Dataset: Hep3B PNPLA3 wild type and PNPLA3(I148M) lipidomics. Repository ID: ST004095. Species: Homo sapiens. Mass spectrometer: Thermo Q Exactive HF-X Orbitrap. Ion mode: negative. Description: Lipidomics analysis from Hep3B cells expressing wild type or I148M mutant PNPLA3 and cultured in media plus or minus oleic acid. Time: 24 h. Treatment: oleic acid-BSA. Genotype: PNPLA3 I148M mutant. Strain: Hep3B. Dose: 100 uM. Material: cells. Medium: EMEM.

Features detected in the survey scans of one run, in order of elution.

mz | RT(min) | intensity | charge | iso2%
210.884 | 0.74 | 6.2e4 | - | -
212.881 | 0.74 | 4.3e4 | - | -
222.978 | 0.83 | 1.2e5 | - | -
452.922 | 0.87 | 3.0e5 | 1 | -
306.919 | 0.87 | 1.3e5 | - | -
238.931 | 0.87 | 1.2e5 | - | -
312.095 | 0.87 | 9.6e4 | - | -
264.934 | 0.87 | 9.3e4 | - | -
332.922 | 0.87 | 9.0e4 | - | -
374.906 | 0.87 | 8.9e4 | - | -
442.894 | 0.87 | 8.7e4 | - | -
310.931 | 0.87 | 8.3e4 | - | -
217.976 | 0.87 | 8.1e4 | - | -
231.992 | 0.87 | 8.0e4 | - | -
510.881 | 0.87 | 7.5e4 | - | -
400.909 | 0.87 | 6.8e4 | - | -
243.062 | 0.87 | 6.2e4 | - | -
578.868 | 0.87 | 5.5e4 | - | -
308.916 | 0.87 | 5.4e4 | - | -
646.856 | 0.87 | 4.9e4 | - | -
289.068 | 0.87 | 4.6e4 | - | -
520.910 | 0.88 | 2.3e5 | 1 | -
242.943 | 0.88 | 1.9e5 | - | -
588.897 | 0.88 | 1.7e5 | - | -
369.044 | 0.88 | 1.5e5 | 1 | -
656.885 | 0.88 | 1.1e5 | - | -
202.928 | 0.88 | 9.4e4 | - | -
226.966 | 0.88 | 9.3e4 | 1 | 17
724.873 | 0.88 | 7.1e4 | - | -
468.896 | 0.88 | 5.4e4 | - | -
604.871 | 0.88 | 5.3e4 | - | -
214.048 | 0.88 | 4.7e4 | - | -
536.884 | 0.88 | 4.7e4 | - | -
298.943 | 0.88 | 4.4e4 | - | -
672.859 | 0.88 | 4.3e4 | - | -
294.953 | 0.88 | 4.1e4 | - | -
248.902 | 0.90 | 1.4e5 | - | -
792.860 | 0.90 | 5.5e4 | - | -
286.072 | 0.93 | 5.2e4 | - | -
227.071 | 0.94 | 1.5e5 | 1 | -
222.878 | 0.94 | 9.0e4 | - | -
351.124 | 0.94 | 8.7e4 | - | -
333.113 | 0.94 | 6.7e4 | - | -
216.879 | 0.94 | 5.1e4 | - | -
238.072 | 0.94 | 5.0e4 | - | -
219.049 | 0.94 | 4.6e4 | - | -
239.092 | 0.94 | 4.2e4 | - | -
304.109 | 0.94 | 4.0e4 | - | -
517.202 | 0.96 | 3.6e5 | 1 | 8
447.134 | 0.96 | 2.3e5 | 1 | 6
623.244 | 0.96 | 2.1e5 | 1 | 15
211.097 | 0.96 | 1.2e5 | 1 | -
729.286 | 0.96 | 1.1e5 | 1 | 17
543.073 | 0.96 | 7.4e4 | 1 | -
922.481 | 0.96 | 7.1e4 | 1 | -
219.878 | 0.96 | 6.0e4 | - | -
220.877 | 0.96 | 5.6e4 | - | -
835.329 | 0.96 | 5.1e4 | - | -
836.331 | 0.96 | 5.1e4 | - | -
439.155 | 0.96 | 4.3e4 | 1 | -
224.880 | 0.96 | 4.1e4 | - | -
242.176 | 0.97 | 1.8e5 | 1 | -
525.153 | 0.97 | 1.3e5 | 1 | -
631.195 | 0.97 | 7.4e4 | 1 | -
514.893 | 0.97 | 4.7e4 | - | -
221.878 | 0.97 | 4.0e4 | - | -
582.880 | 0.97 | 4.0e4 | - | -
643.096 | 0.97 | 4.0e4 | - | -
419.111 | 0.99 | 1.4e5 | 1 | -
285.077 | 1.00 | 5.4e4 | - | -
295.155 | 1.02 | 1.2e5 | 1 | -
258.077 | 1.07 | 1.6e5 | 1 | -
433.140 | 1.08 | 2.1e5 | 1 | -
423.164 | 1.10 | 9.4e4 | 1 | -
224.803 | 1.10 | 4.7e4 | - | -
212.881 | 1.12 | 1.0e5 | - | -
210.884 | 1.13 | 1.5e5 | - | -
221.154 | 1.13 | 6.0e4 | - | -
235.170 | 1.13 | 4.2e4 | - | -
280.155 | 1.15 | 8.1e4 | 1 | -
297.153 | 1.16 | 2.0e5 | 1 | -
236.105 | 1.16 | 8.4e4 | 1 | -
293.176 | 1.18 | 4.0e5 | 1 | -
239.129 | 1.19 | 1.8e5 | 1 | -
278.140 | 1.19 | 6.4e4 | - | -
236.142 | 1.21 | 4.6e4 | - | -
387.286 | 1.24 | 1.8e5 | 1 | -
309.174 | 1.26 | 3.4e5 | 1 | -
308.075 | 1.26 | 8.8e4 | 1 | -
599.344 | 1.27 | 4.7e4 | - | -
266.151 | 1.32 | 1.2e5 | 1 | -
267.144 | 1.32 | 5.6e4 | - | -
293.139 | 1.32 | 5.1e4 | - | -
266.140 | 1.32 | 5.0e4 | - | -
353.200 | 1.34 | 2.2e5 | 1 | 5
433.140 | 1.35 | 1.5e5 | 1 | -
388.155 | 1.35 | 1.3e5 | - | -
502.148 | 1.35 | 6.2e4 | 1 | -
397.226 | 1.39 | 9.7e4 | 1 | -
280.155 | 1.40 | 2.0e5 | 1 | -
376.067 | 1.40 | 4.2e4 | - | -
441.253 | 1.42 | 5.2e4 | - | -
325.184 | 1.50 | 2.8e5 | 1 | -
309.174 | 1.51 | 4.2e5 | 1 | -
233.154 | 1.51 | 6.4e4 | 1 | -
619.289 | 1.56 | 5.9e4 | 1 | -
498.263 | 1.56 | 5.5e4 | 1 | -
481.257 | 1.59 | 8.7e4 | 1 | -
555.273 | 1.61 | 3.9e5 | 1 | 5
315.254 | 1.61 | 5.2e4 | 1 | -
353.200 | 1.63 | 2.8e5 | 1 | 7
221.154 | 1.63 | 5.3e4 | - | -
378.286 | 1.63 | 4.3e4 | 1 | -
415.318 | 1.63 | 4.2e4 | 1 | -
397.226 | 1.70 | 1.6e5 | 1 | -
507.273 | 1.72 | 4.0e4 | 1 | -
339.200 | 1.74 | 1.5e5 | 1 | 5
512.299 | 1.74 | 1.3e5 | 1 | -
441.253 | 1.75 | 8.6e4 | 1 | -
391.285 | 1.77 | 8.5e4 | 1 | -
293.179 | 1.79 | 3.2e5 | 1 | 5
612.331 | 1.79 | 5.3e4 | 1 | -
485.279 | 1.79 | 4.1e4 | - | -
524.278 | 1.82 | 2.6e5 | 1 | 6
250.145 | 1.86 | 1.8e5 | 1 | -
588.331 | 1.86 | 9.8e4 | 1 | -
478.294 | 1.91 | 6.0e4 | - | -
450.262 | 1.92 | 9.2e4 | 1 | -
552.273 | 1.94 | 7.5e4 | 1 | -
476.278 | 1.96 | 6.8e4 | 1 | -
597.304 | 2.04 | 5.1e4 | 1 | -
564.330 | 2.05 | 7.8e4 | - | -
528.273 | 2.05 | 5.5e4 | 1 | -
483.273 | 2.07 | 1.3e5 | 1 | -
526.315 | 2.10 | 1.5e5 | 1 | 6
378.153 | 2.14 | 1.6e5 | 1 | -
337.205 | 2.14 | 1.5e5 | 1 | -
597.305 | 2.17 | 5.4e4 | - | -
577.276 | 2.22 | 4.9e4 | 1 | -
502.294 | 2.22 | 4.5e4 | - | -
552.331 | 2.25 | 5.7e4 | 1 | -
590.346 | 2.32 | 4.5e4 | 1 | -
381.232 | 2.36 | 1.1e5 | 1 | -
699.381 | 2.43 | 1.2e5 | 1 | -
473.282 | 2.46 | 2.6e5 | 1 | -
278.176 | 2.46 | 1.3e5 | 1 | -
425.258 | 2.49 | 9.4e4 | - | -
210.969 | 2.49 | 7.2e4 | - | -
444.333 | 2.49 | 4.1e4 | - | -
214.407 | 2.54 | 9.2e4 | - | -
676.305 | 2.54 | 8.3e4 | - | -
329.032 | 2.55 | 1.3e5 | - | -
255.233 | 2.55 | 8.0e4 | - | -
540.558 | 2.55 | 5.3e4 | - | -
744.293 | 2.55 | 4.3e4 | - | -
608.318 | 2.57 | 2.1e5 | 1 | -
516.266 | 2.57 | 6.9e4 | - | -
670.288 | 2.57 | 5.8e4 | - | -
469.284 | 2.57 | 4.1e4 | - | -
297.059 | 2.58 | 4.9e4 | - | -
441.247 | 2.60 | 9.4e4 | - | -
242.994 | 2.60 | 5.3e4 | - | -
540.094 | 2.60 | 4.0e4 | - | -
515.262 | 2.61 | 2.3e5 | - | -
520.265 | 2.61 | 8.8e4 | - | -
321.210 | 2.63 | 1.1e5 | - | -
304.914 | 2.64 | 4.7e4 | - | -
447.275 | 2.66 | 1.2e5 | 1 | -
275.076 | 2.66 | 1.0e5 | - | -
348.954 | 2.67 | 5.3e4 | - | -
709.365 | 2.69 | 7.4e4 | - | -
256.955 | 2.69 | 4.9e4 | - | -
692.414 | 2.69 | 4.6e4 | - | -
301.100 | 2.69 | 4.0e4 | - | -
641.377 | 2.70 | 2.6e5 | - | -
373.259 | 2.70 | 6.6e4 | - | -
573.638 | 2.70 | 5.2e4 | - | -
407.168 | 2.70 | 4.4e4 | - | -
212.979 | 2.72 | 3.3e5 | - | -
299.919 | 2.72 | 1.6e5 | - | -
512.363 | 2.72 | 9.4e4 | - | -
1101.783 | 2.72 | 6.7e4 | - | -
302.832 | 2.72 | 4.4e4 | - | -
229.144 | 2.72 | 4.3e4 | - | -
231.985 | 2.72 | 4.2e4 | - | -
634.333 | 2.73 | 1.1e5 | - | -
401.082 | 2.73 | 5.7e4 | - | -
574.420 | 2.73 | 5.2e4 | - | -
777.353 | 2.73 | 4.5e4 | - | -
703.348 | 2.75 | 6.5e4 | - | -
207.088 | 2.75 | 5.1e4 | - | -
573.132 | 2.75 | 4.7e4 | - | -
387.103 | 2.75 | 4.7e4 | - | -
264.934 | 2.75 | 4.1e4 | - | -
232.986 | 2.76 | 2.6e5 | - | -
553.325 | 2.76 | 1.4e5 | 1 | -
642.381 | 2.76 | 8.1e4 | - | -
288.293 | 2.76 | 7.9e4 | - | -
281.249 | 2.76 | 6.0e4 | - | -
615.296 | 2.76 | 5.2e4 | - | -
430.069 | 2.76 | 5.1e4 | - | -
280.983 | 2.76 | 4.4e4 | - | -
537.327 | 2.76 | 4.1e4 | - | -
243.160 | 2.76 | 4.0e4 | - | -
546.281 | 2.78 | 1.0e5 | - | -
311.223 | 2.78 | 4.3e4 | - | -
212.964 | 2.78 | 4.2e4 | - | -
265.148 | 2.78 | 4.1e4 | - | -
491.262 | 2.81 | 1.8e5 | 1 | -
271.016 | 2.83 | 1.9e5 | - | -
423.275 | 2.83 | 1.1e5 | - | -
384.935 | 2.83 | 1.1e5 | - | -
368.961 | 2.83 | 4.3e4 | - | -
413.246 | 2.84 | 4.8e4 | - | -
301.217 | 2.94 | 8.8e4 | 1 | -
666.399 | 2.97 | 4.4e4 | 1 | -
467.262 | 2.99 | 4.5e4 | 1 | -
524.336 | 3.03 | 1.8e5 | 1 | -
436.283 | 3.10 | 1.6e5 | 1 | -
599.320 | 3.11 | 2.8e5 | 1 | 6
526.352 | 3.15 | 1.1e5 | 1 | 6
438.299 | 3.19 | 4.5e4 | 1 | -
494.325 | 3.19 | 4.3e4 | 1 | -
554.346 | 3.21 | 4.0e5 | 1 | 7
271.228 | 3.23 | 1.4e5 | 1 | -
462.299 | 3.24 | 4.7e4 | 1 | -
466.294 | 3.26 | 1.5e5 | 1 | -
537.320 | 3.26 | 5.3e4 | 1 | -
580.362 | 3.32 | 4.5e4 | 1 | -
552.367 | 3.33 | 4.3e4 | 1 | -
327.233 | 3.47 | 1.6e5 | 1 | -
297.243 | 3.50 | 7.8e4 | 1 | -
348.954 | 3.65 | 4.3e4 | - | -
353.143 | 3.67 | 6.5e4 | - | -
443.263 | 3.67 | 6.2e4 | - | -
384.935 | 3.77 | 2.9e5 | - | -
253.217 | 3.77 | 2.2e5 | 1 | -
303.233 | 3.78 | 3.4e5 | 1 | -
271.016 | 3.78 | 1.6e5 | 1 | -
694.430 | 3.78 | 1.4e5 | 1 | -
368.961 | 3.78 | 7.3e4 | - | -
300.975 | 3.78 | 4.5e4 | - | -
375.275 | 3.81 | 8.8e4 | - | -
232.986 | 3.86 | 4.0e5 | - | -
231.985 | 3.92 | 4.3e4 | - | -
633.397 | 3.92 | 4.0e4 | - | -
720.446 | 3.95 | 1.4e5 | - | -
704.337 | 3.96 | 7.8e4 | - | -
772.323 | 3.96 | 5.1e4 | - | -
766.308 | 3.96 | 4.7e4 | - | -
242.994 | 3.96 | 4.5e4 | - | -
407.169 | 3.96 | 4.1e4 | - | -
214.406 | 3.98 | 8.8e4 | - | -
212.881 | 3.98 | 8.3e4 | - | -
513.285 | 3.98 | 5.9e4 | - | -
698.320 | 3.98 | 5.0e4 | - | -
344.979 | 3.98 | 4.2e4 | - | -
214.402 | 3.99 | 7.9e4 | - | -
250.964 | 3.99 | 5.9e4 | - | -
568.114 | 3.99 | 4.3e4 | 2 | -
636.349 | 4.01 | 2.3e5 | 1 | 14
721.449 | 4.01 | 6.7e4 | - | -
329.248 | 4.02 | 1.6e5 | - | -
207.088 | 4.02 | 6.7e4 | - | -
262.075 | 4.02 | 6.3e4 | - | -
428.286 | 4.02 | 5.8e4 | - | -
1003.673 | 4.02 | 5.7e4 | - | -
481.331 | 4.02 | 4.8e4 | - | -
455.319 | 4.02 | 4.2e4 | - | -
215.128 | 4.02 | 4.1e4 | - | -
302.831 | 4.02 | 4.1e4 | - | -
548.297 | 4.04 | 2.1e5 | 1 | -
293.176 | 4.04 | 2.0e5 | 1 | -
429.282 | 4.04 | 1.9e5 | 1 | -
455.282 | 4.04 | 1.8e5 | 1 | -
719.564 | 4.04 | 1.7e5 | 1 | -
279.233 | 4.04 | 1.5e5 | - | -
391.262 | 4.04 | 1.5e5 | 1 | 41
473.282 | 4.04 | 1.4e5 | 1 | -
264.934 | 4.04 | 1.0e5 | - | -
616.284 | 4.04 | 5.8e4 | - | -
236.105 | 4.04 | 5.5e4 | - | -
718.568 | 4.04 | 5.1e4 | - | -
418.281 | 4.04 | 4.6e4 | - | -
239.092 | 4.04 | 4.5e4 | - | -
204.970 | 4.04 | 4.0e4 | - | -
212.979 | 4.05 | 3.6e5 | - | -
632.393 | 4.05 | 9.0e4 | - | -
283.264 | 4.05 | 7.9e4 | - | -
534.357 | 4.05 | 5.2e4 | - | -
299.259 | 4.05 | 5.1e4 | - | -
500.208 | 4.05 | 4.5e4 | - | -
221.154 | 4.05 | 4.5e4 | - | -
242.176 | 4.05 | 4.1e4 | - | -
610.268 | 4.07 | 5.0e4 | - | -
299.919 | 4.10 | 6.2e4 | - | -
210.969 | 4.15 | 4.8e4 | - | -
828.406 | 4.32 | 5.9e4 | 1 | -
552.367 | 4.69 | 6.4e4 | - | -
464.314 | 4.79 | 2.6e5 | 1 | -
222.878 | 4.89 | 4.3e4 | - | -
554.383 | 4.92 | 5.6e4 | 1 | -
466.330 | 4.92 | 4.3e4 | 1 | -
582.378 | 4.93 | 9.6e4 | 1 | -
299.259 | 4.93 | 7.9e4 | 1 | -
494.325 | 5.01 | 4.9e4 | 1 | -
635.416 | 5.15 | 9.8e4 | 1 | -
355.158 | 5.18 | 1.2e5 | 1 | -
371.153 | 5.27 | 7.4e4 | - | -
400.156 | 5.27 | 6.5e4 | - | -
255.233 | 5.29 | 3.0e5 | 1 | -
301.238 | 5.29 | 5.3e4 | - | -
262.075 | 5.30 | 5.8e4 | - | -
758.588 | 5.32 | 7.4e4 | - | -
344.979 | 5.32 | 5.4e4 | - | -
862.594 | 5.32 | 5.0e4 | - | -
319.116 | 5.32 | 4.2e4 | - | -
212.979 | 5.33 | 3.3e5 | - | -
839.619 | 5.33 | 1.8e5 | - | -
795.636 | 5.33 | 1.3e5 | - | -
207.088 | 5.33 | 8.0e4 | - | -
269.212 | 5.35 | 5.6e4 | - | -
811.582 | 5.36 | 2.2e5 | - | -
214.401 | 5.36 | 1.1e5 | - | -
598.855 | 5.36 | 5.9e4 | - | -
329.233 | 5.36 | 5.6e4 | - | -
527.338 | 5.36 | 5.1e4 | - | -
560.887 | 5.38 | 7.3e4 | - | -
212.881 | 5.38 | 7.0e4 | - | -
692.856 | 5.38 | 6.0e4 | - | -
316.948 | 5.39 | 3.8e5 | - | -
481.332 | 5.39 | 2.0e5 | - | -
452.922 | 5.39 | 1.9e5 | - | -
744.598 | 5.39 | 1.8e5 | - | -
816.607 | 5.39 | 1.4e5 | - | -
829.593 | 5.39 | 9.5e4 | - | -
356.924 | 5.39 | 6.8e4 | - | -
283.191 | 5.39 | 4.7e4 | - | -
604.872 | 5.39 | 4.6e4 | - | -
249.963 | 5.41 | 4.1e5 | - | -
300.975 | 5.41 | 1.0e5 | - | -
765.609 | 5.41 | 5.7e4 | - | -
400.909 | 5.41 | 5.0e4 | - | -
462.322 | 5.41 | 4.8e4 | - | -
214.404 | 5.42 | 1.5e5 | - | -
409.311 | 5.42 | 9.2e4 | - | -
462.879 | 5.42 | 7.4e4 | - | -
723.626 | 5.42 | 6.3e4 | - | -
556.880 | 5.42 | 5.8e4 | - | -
332.922 | 5.42 | 5.0e4 | - | -
624.868 | 5.42 | 4.7e4 | - | -
215.128 | 5.42 | 4.4e4 | - | -
271.016 | 5.44 | 3.4e5 | - | -
313.238 | 5.44 | 1.0e5 | - | -
650.868 | 5.44 | 7.5e4 | - | -
482.876 | 5.44 | 6.7e4 | - | -
566.905 | 5.44 | 6.1e4 | - | -
302.832 | 5.44 | 5.5e4 | - | -
298.957 | 5.44 | 5.2e4 | - | -
333.095 | 5.44 | 5.1e4 | - | -
285.207 | 5.44 | 4.1e4 | - | -
227.092 | 5.44 | 4.1e4 | - | -
293.176 | 5.46 | 3.3e5 | 1 | -
264.934 | 5.46 | 2.5e5 | - | -
349.236 | 5.46 | 2.3e5 | 1 | -
339.200 | 5.46 | 2.0e5 | 1 | -
297.153 | 5.46 | 1.7e5 | - | -
582.880 | 5.46 | 1.5e5 | - | -
417.223 | 5.46 | 1.2e5 | - | -
348.954 | 5.46 | 1.1e5 | - | -
430.929 | 5.46 | 8.8e4 | - | -
474.286 | 5.46 | 8.6e4 | - | -
781.529 | 5.46 | 8.6e4 | - | -
618.851 | 5.46 | 8.5e4 | - | -
236.105 | 5.46 | 8.3e4 | - | -
379.179 | 5.46 | 8.1e4 | - | -
530.866 | 5.46 | 8.0e4 | - | -
394.892 | 5.46 | 7.9e4 | - | -
498.918 | 5.46 | 7.9e4 | - | -
411.206 | 5.46 | 7.8e4 | - | -
221.154 | 5.46 | 7.6e4 | - | -
424.911 | 5.46 | 7.5e4 | - | -
830.595 | 5.46 | 7.5e4 | - | -
457.129 | 5.46 | 7.2e4 | - | -
250.964 | 5.46 | 7.1e4 | - | -
468.897 | 5.46 | 6.1e4 | - | -
458.130 | 5.46 | 6.0e4 | - | -
366.226 | 5.46 | 5.9e4 | - | -
297.162 | 5.46 | 5.7e4 | - | -
504.937 | 5.46 | 5.4e4 | - | -
841.624 | 5.46 | 4.6e4 | - | -
527.337 | 5.46 | 4.2e4 | - | -
315.254 | 5.46 | 4.1e4 | - | -
325.184 | 5.47 | 3.6e5 | 1 | -
310.931 | 5.47 | 3.5e5 | - | -
378.918 | 5.47 | 3.3e5 | - | -
357.280 | 5.47 | 3.0e5 | 1 | -
231.931 | 5.47 | 2.9e5 | - | -
743.594 | 5.47 | 2.7e5 | - | -
662.422 | 5.47 | 2.7e5 | 1 | -
